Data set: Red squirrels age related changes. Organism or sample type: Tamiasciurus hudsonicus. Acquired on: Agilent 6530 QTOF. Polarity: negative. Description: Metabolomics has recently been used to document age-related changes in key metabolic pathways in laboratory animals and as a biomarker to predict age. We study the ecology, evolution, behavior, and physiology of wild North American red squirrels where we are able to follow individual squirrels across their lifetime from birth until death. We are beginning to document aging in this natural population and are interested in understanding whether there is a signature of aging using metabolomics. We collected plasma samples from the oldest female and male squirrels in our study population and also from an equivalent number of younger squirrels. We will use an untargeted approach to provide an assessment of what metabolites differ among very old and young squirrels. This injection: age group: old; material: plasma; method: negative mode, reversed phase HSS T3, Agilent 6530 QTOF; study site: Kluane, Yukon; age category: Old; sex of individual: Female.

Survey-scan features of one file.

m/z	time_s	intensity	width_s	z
231.077	387	6.4e3	5	1
158.083	389	1.6e3	5	-
397.106	390	4.1e3	5	1
419.088	390	1.7e3	4	-
429.117	390	2.8e3	5	1
203.092	391	2.1e3	5	-
185.081	392	2.1e3	4	-
199.058	394	1.7e3	5	-
369.082	396	2.2e3	7	-
249.087	397	5.1e3	6	-
225.010	399	1.5e3	6	-
59.015	400	2.7e3	4	-
233.043	400	5.7e3	5	1
223.014	400	4.0e3	5	-
403.094	404	2.1e3	4	1
239.144	404	1.6e3	6	1
283.134	405	5.4e3	5	1
381.112	405	5.1e3	5	1
413.122	405	4.0e3	5	1
180.973	408	1.8e3	89	-
283.083	409	4.5e3	5	1
241.116	410	2.1e3	4	-
131.071	412	2.5e3	7	-
273.090	412	1.5e3	5	-
286.039	413	2.9e3	14	-
315.100	413	1.8e3	5	-
272.023	414	1.8e3	13	1
172.097	419	4.4e3	5	-
132.867	419	2.0e3	240	-
163.040	423	9.0e3	5	1
207.014	425	4.6e3	8	-
190.928	427	1.5e3	184	-
199.008	430	5.1e3	19	-
343.086	431	3.9e3	7	-
143.071	431	2.3e3	8	-
178.977	432	2.5e3	220	-
207.011	433	3.1e3	10	-
207.048	435	2.0e3	11	-
233.044	435	1.5e3	4	-
240.085	440	1.5e3	3	-
